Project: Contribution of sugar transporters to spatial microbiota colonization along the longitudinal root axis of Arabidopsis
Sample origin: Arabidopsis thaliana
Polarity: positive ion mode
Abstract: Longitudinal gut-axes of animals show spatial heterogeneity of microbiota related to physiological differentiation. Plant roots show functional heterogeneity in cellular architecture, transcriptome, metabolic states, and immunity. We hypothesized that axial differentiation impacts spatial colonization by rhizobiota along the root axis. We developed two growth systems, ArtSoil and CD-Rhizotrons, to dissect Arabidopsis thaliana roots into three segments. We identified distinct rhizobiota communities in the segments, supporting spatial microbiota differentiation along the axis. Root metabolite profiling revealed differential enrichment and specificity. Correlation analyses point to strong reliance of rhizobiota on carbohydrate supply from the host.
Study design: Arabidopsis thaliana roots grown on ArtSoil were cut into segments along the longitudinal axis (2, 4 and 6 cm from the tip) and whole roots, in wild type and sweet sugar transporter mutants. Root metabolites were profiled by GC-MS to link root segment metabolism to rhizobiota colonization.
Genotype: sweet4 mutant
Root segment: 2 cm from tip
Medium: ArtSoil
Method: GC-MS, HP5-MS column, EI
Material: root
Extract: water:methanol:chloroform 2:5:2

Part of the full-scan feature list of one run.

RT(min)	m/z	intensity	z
12.18	218.1	2.3e4	1
12.18	100.0	2.0e4	-
12.18	363.2	1.7e4	1
12.18	204.1	1.7e4	1
12.18	133.0	1.6e4	-
12.27	218.1	3.4e4	1
12.28	192.1	2.3e4	1
12.28	185.1	1.8e4	1
12.28	96.1	4.7e4	-
12.28	61.0	3.0e4	-
12.28	138.1	1.9e4	1
12.33	188.1	2.0e4	1
12.67	73.1	1.9e5	-
12.67	231.1	1.6e5	1
12.67	116.1	1.6e5	-
12.67	132.1	8.1e4	-
12.67	188.1	7.7e4	1
12.67	141.1	7.5e4	1
12.67	131.0	3.5e4	-
12.67	218.1	3.4e4	1
12.67	100.0	2.9e4	-
12.67	202.0	2.7e4	-
12.67	74.1	2.5e4	-
12.67	133.0	2.3e4	-
12.67	159.1	2.0e4	1
12.67	213.1	1.7e4	-
12.67	117.1	4.5e4	-
12.67	258.1	2.3e4	-
12.82	217.1	2.0e4	1
12.82	103.0	1.9e4	1
12.86	173.1	7.3e4	1
12.86	156.1	5.0e4	-
12.86	155.1	3.8e4	-
12.90	268.1	1.8e4	1
12.90	199.1	4.7e4	1
12.91	277.2	2.8e4	1
12.96	97.1	1.8e4	-
12.97	84.1	3.3e4	-
12.97	156.1	2.4e4	1
13.02	100.1	5.8e4	-
13.04	204.1	9.9e4	1
13.04	217.1	9.8e4	1
13.04	73.1	9.4e4	-
13.04	191.1	2.0e4	1
13.04	129.0	1.7e4	-
13.04	333.2	2.6e4	1
13.26	73.1	2.1e5	1
13.26	217.1	2.1e5	-
13.26	205.1	1.1e5	1
13.26	319.1	1.1e5	1
13.26	227.1	1.1e5	1
13.26	203.1	8.5e4	-
13.26	103.1	7.6e4	1
13.26	218.1	6.0e4	-
13.26	129.0	5.3e4	-
13.26	204.1	5.1e4	-
13.26	189.0	4.8e4	-
13.26	317.2	4.6e4	1
13.26	156.1	4.3e4	-
13.26	117.0	3.5e4	1
13.26	133.0	2.6e4	-
13.26	219.1	2.5e4	1
13.26	131.0	2.3e4	-
13.26	191.1	2.1e4	1
13.26	277.1	1.9e4	1
13.26	216.1	1.9e4	-
13.26	243.1	1.8e4	-
13.26	157.1	1.7e4	-
13.26	332.1	1.7e4	1
13.26	126.0	1.6e4	-
13.26	307.1	6.4e4	1
13.26	128.0	3.3e4	-
13.27	155.1	4.6e4	-
13.27	186.1	4.5e4	1
13.27	171.0	1.7e4	-
13.43	117.1	1.9e4	1
13.51	171.1	2.7e4	1
13.51	243.1	2.7e4	-
13.51	307.1	2.0e4	1
13.52	217.1	8.0e4	-
13.52	333.1	4.7e4	-
13.52	292.1	3.9e4	1
13.52	103.0	2.9e4	1
13.52	394.2	2.3e4	1
13.52	334.1	1.9e4	-
13.52	319.1	1.8e4	1
13.52	189.0	1.7e4	-
13.52	205.1	6.9e4	1
13.52	117.0	1.8e4	-
13.53	357.1	4.5e4	1
13.53	299.1	4.3e4	1
13.56	204.1	4.3e4	-
13.56	127.0	1.8e4	-
13.56	156.1	1.2e6	1
13.56	155.1	5.2e5	-
13.56	73.1	4.8e5	-
13.56	245.1	4.1e5	1
13.56	203.1	1.6e5	-
13.56	75.0	1.5e5	1
13.56	347.2	1.1e5	1
13.56	128.1	9.6e4	-
13.56	131.0	9.5e4	-
13.56	229.1	6.6e4	-
13.56	145.1	6.6e4	-
13.56	74.1	6.3e4	-
13.56	227.1	5.2e4	-
13.56	126.1	4.8e4	-
13.56	114.1	4.7e4	-
13.56	100.1	4.6e4	-
13.56	149.0	4.6e4	1
13.56	139.1	4.2e4	-
13.56	230.1	4.2e4	-
13.56	301.1	3.8e4	1
13.56	362.2	3.8e4	1
13.56	116.0	3.5e4	-
13.56	273.1	3.5e4	1
13.56	142.1	3.3e4	-
13.56	129.1	3.2e4	-
13.56	115.0	3.1e4	-
13.56	130.1	3.1e4	-
13.56	188.1	2.8e4	-
13.56	132.0	2.8e4	-
13.56	216.1	2.4e4	-
13.56	228.1	2.2e4	-
13.56	244.1	1.9e4	-
13.56	72.1	1.9e4	-
13.56	146.1	1.9e4	-
13.56	272.1	1.8e4	-
13.56	344.2	1.8e4	-
13.56	148.1	6.2e4	-
13.56	133.0	4.5e4	-
13.56	257.1	3.1e4	-
13.57	232.1	4.4e4	1
13.57	218.1	9.3e4	-
13.57	219.1	3.6e4	1
13.58	217.1	3.1e5	-
13.58	450.2	2.8e4	1
13.58	305.1	1.9e4	1
13.58	191.1	1.8e4	1
13.62	292.1	3.8e4	1
13.75	292.1	4.7e4	1
13.75	217.1	2.6e4	-
13.75	103.0	1.7e4	1
13.85	334.2	2.5e4	1
13.87	204.1	1.7e4	1
13.97	204.1	2.8e4	1
14.01	273.1	1.5e5	1
14.01	73.1	9.1e4	1
14.01	363.1	3.5e4	1
14.01	211.0	2.2e4	1
14.01	465.2	1.7e4	1
14.01	347.1	3.9e4	1
14.01	375.1	3.7e4	1
14.09	117.0	1.8e4	-
14.09	285.2	1.7e4	1
14.28	117.0	1.7e4	-
14.29	73.1	2.2e5	1
14.29	173.0	1.3e5	1
14.29	157.0	9.9e4	1
14.29	316.1	9.1e4	1
14.29	290.1	6.7e4	1
14.29	129.0	3.5e4	-
14.29	133.0	3.3e4	1
14.29	103.0	1.9e4	1
14.29	217.1	1.9e4	-
14.29	89.0	1.7e4	1
14.29	246.1	2.4e4	-
14.32	245.1	7.7e4	-
14.44	228.1	2.1e4	1
14.50	157.0	1.9e4	1
14.51	173.0	2.8e4	1
14.51	316.1	1.6e4	1
14.53	217.1	6.0e4	1
14.53	307.1	4.4e4	1
14.53	103.0	4.3e4	1
14.59	205.1	4.9e4	1
14.59	275.1	3.1e4	1
14.59	292.1	2.3e4	1
14.59	305.1	1.7e4	1
14.59	247.1	2.2e4	1
14.59	217.1	7.9e4	1
14.59	157.0	2.7e4	-
14.59	204.1	2.4e4	-
14.59	117.0	2.0e4	-
14.59	191.0	1.8e4	1
14.60	331.1	8.3e5	1
14.60	73.1	5.5e5	1
14.60	147.1	3.9e5	1
14.60	188.1	2.9e5	-
14.60	187.1	2.2e5	-
14.60	243.1	1.7e5	1
14.60	189.1	1.6e5	-
14.60	100.0	1.4e5	-
14.60	201.1	1.1e5	-
14.60	261.1	1.0e5	1
14.60	316.1	9.3e4	-
14.60	171.1	7.2e4	-
14.60	146.1	7.2e4	-
14.60	173.0	6.2e4	-
14.60	131.0	4.3e4	-
14.60	258.1	4.2e4	-
14.60	190.1	4.2e4	-
14.60	130.0	4.0e4	-
14.60	174.0	3.6e4	-
14.60	317.1	3.6e4	-
14.60	172.1	3.6e4	-
14.60	133.0	3.2e4	-
14.60	202.1	3.1e4	-
14.60	72.1	2.9e4	-
14.60	116.0	2.5e4	-
14.60	132.0	2.5e4	-
14.60	99.0	2.4e4	-
14.60	101.0	2.3e4	-
14.60	259.1	2.1e4	-
14.60	159.0	1.9e4	-
14.60	246.1	1.7e4	-
14.60	203.1	1.7e4	-
14.60	102.0	1.7e4	-
14.60	242.1	1.7e4	-
14.60	158.0	1.7e4	-
14.60	288.1	1.7e4	1
14.60	431.2	2.5e5	1
14.60	446.2	2.3e5	1
14.60	357.1	8.0e4	1
14.60	356.1	6.4e4	-
14.60	330.1	5.7e4	-
14.61	307.1	3.9e4	1
14.61	103.0	3.4e4	-
14.64	428.2	5.5e4	1
14.64	403.2	1.7e4	1
14.64	503.3	1.6e4	1
14.64	518.3	8.5e4	1
14.68	191.1	4.1e4	1
14.69	204.1	1.3e5	-
14.75	73.1	7.9e5	1
14.75	147.1	7.1e5	1
14.75	217.1	4.5e5	1
14.75	103.1	1.9e5	1
14.75	157.0	1.8e5	1
14.75	229.1	1.4e5	-
14.75	117.0	1.3e5	1
14.75	204.1	1.1e5	-
14.75	133.0	1.0e5	1
14.75	191.1	6.2e4	1
14.75	231.1	5.8e4	-
14.75	305.1	5.1e4	-
14.75	277.1	4.7e4	-
14.75	89.0	4.2e4	1
14.75	230.1	4.0e4	-
14.75	131.0	3.8e4	-
14.75	130.1	3.5e4	-
14.75	216.1	3.3e4	-
14.75	201.1	3.1e4	-
14.75	190.1	2.8e4	-
14.75	143.0	2.3e4	1
14.75	234.1	2.1e4	-
14.75	101.0	1.8e4	-
14.75	177.1	1.6e4	1
14.75	203.1	1.6e4	-
14.75	319.2	1.6e6	1
14.75	205.1	1.1e6	1
14.75	160.1	5.5e5	1
14.75	129.0	1.5e5	-
14.75	189.1	1.1e5	-
14.75	291.1	6.3e4	1
14.75	307.1	6.2e4	1
14.75	364.2	4.9e4	-
14.75	274.1	3.7e4	-
14.75	262.1	3.7e4	1
14.75	233.1	3.1e4	-
14.75	163.1	2.6e4	1
14.75	221.1	2.5e4	1
14.75	306.1	2.3e4	-
14.75	365.2	2.3e4	-
14.75	100.0	2.2e4	-
14.75	232.1	2.1e4	-
14.75	374.2	1.8e4	1
14.75	300.1	1.8e4	1
14.75	244.1	1.7e4	-
14.75	278.1	1.7e4	-
14.75	246.1	1.7e4	-
14.80	174.1	4.4e4	-
14.80	317.2	2.8e4	1
14.80	156.1	2.7e4	-
14.81	188.1	1.9e4	-
14.91	73.1	1.7e5	1
14.91	205.1	1.7e5	1
14.91	160.1	7.3e4	1
14.91	217.1	7.0e4	-
14.91	103.1	5.6e4	1
14.91	117.0	2.3e4	1
14.91	204.1	2.0e4	-
14.91	319.1	2.4e5	1
14.91	157.0	3.0e4	1
14.91	129.0	2.8e4	-
14.91	133.0	2.7e4	1
14.91	229.1	2.2e4	-
14.91	189.0	1.8e4	-
14.95	218.1	9.2e4	1
15.07	374.1	3.3e4	1
15.09	333.1	1.6e4	-
15.09	332.1	4.2e4	-
15.33	191.1	7.2e4	1
15.33	73.1	6.2e4	-
15.33	217.1	4.5e4	1
15.34	204.1	1.4e5	1
15.55	73.1	9.0e4	-
15.55	217.1	5.6e4	1
15.55	333.1	3.1e4	1
15.55	103.0	2.0e4	1
15.55	292.1	7.8e4	1
15.55	319.1	5.1e4	1
15.55	205.1	4.4e4	1
15.55	305.1	3.5e4	1
15.63	313.2	5.6e5	1
15.63	117.0	4.2e5	1
15.63	73.1	2.5e5	1
15.63	132.0	2.3e5	-
15.63	75.0	1.9e5	1
15.63	129.0	1.7e5	1
15.63	145.1	1.4e5	1
15.63	131.0	6.8e4	-
15.63	328.3	5.3e4	1
15.63	201.1	5.2e4	1
15.63	133.0	4.9e4	-
15.63	69.1	3.3e4	-
15.63	285.2	3.2e4	1
15.63	269.2	2.9e4	1
15.63	116.0	2.3e4	-
15.63	83.1	2.0e4	-
15.63	95.1	2.0e4	-
15.63	185.1	1.9e4	1
15.63	97.1	1.8e4	-
15.63	187.1	1.7e4	-
15.64	243.1	1.8e4	-
15.64	361.2	1.7e4	1
15.95	259.1	1.5e5	1
15.95	189.1	8.0e4	1
15.95	100.0	4.2e4	-
15.95	359.1	2.9e4	1
15.95	243.1	2.7e4	-
15.95	374.2	2.4e4	1
15.95	74.1	2.1e4	-
16.00	258.1	9.6e4	-
16.00	159.0	3.5e4	1
16.00	243.1	3.0e4	1
16.09	322.1	1.9e4	-
16.09	319.1	2.6e4	-
16.10	205.1	3.8e4	-
16.10	103.0	3.3e4	-
16.10	217.1	1.3e5	1
16.10	73.1	1.3e5	-
16.10	129.0	2.3e4	-
16.10	361.2	9.5e4	1
16.10	204.1	4.8e4	-
16.10	169.0	2.0e4	1
16.10	271.1	1.9e4	1
16.10	243.1	1.8e4	1
16.10	191.0	1.6e4	1
16.24	204.1	3.8e4	-
16.24	103.0	1.7e4	1
16.24	305.1	1.9e5	1
16.24	217.1	1.8e5	1
16.24	73.1	1.1e5	1
16.24	318.1	1.0e5	-
16.24	191.1	9.4e4	1
16.24	265.1	4.5e4	1
16.24	319.1	4.4e4	-
16.24	432.2	2.3e4	-
16.24	320.1	2.1e4	1
16.24	129.0	2.0e4	-
16.24	133.0	1.9e4	-
16.24	433.2	1.8e4	1
16.24	367.2	1.7e4	1
16.24	221.1	1.6e4	1
16.26	355.1	1.7e4	1
16.44	319.1	2.8e4	1
16.97	333.1	3.8e4	1
17.05	117.0	5.1e5	1
17.05	132.0	2.9e5	-
17.05	73.1	2.7e5	1
17.05	129.0	2.1e5	1
17.05	145.1	2.0e5	1
17.05	75.0	2.0e5	1
17.05	131.0	7.9e4	-
17.05	201.1	7.4e4	-
17.05	133.0	6.5e4	-
17.05	69.1	4.3e4	-
17.05	297.2	3.7e4	1
17.05	83.1	2.9e4	-
17.05	116.1	2.7e4	-
17.05	97.1	2.7e4	-
17.05	257.2	2.7e4	1
17.05	185.1	2.5e4	1
17.05	187.1	2.5e4	-
17.05	95.1	2.2e4	-
17.05	159.1	2.2e4	1
17.05	98.1	2.1e4	-
17.05	81.1	1.9e4	-
17.05	143.0	1.7e4	-
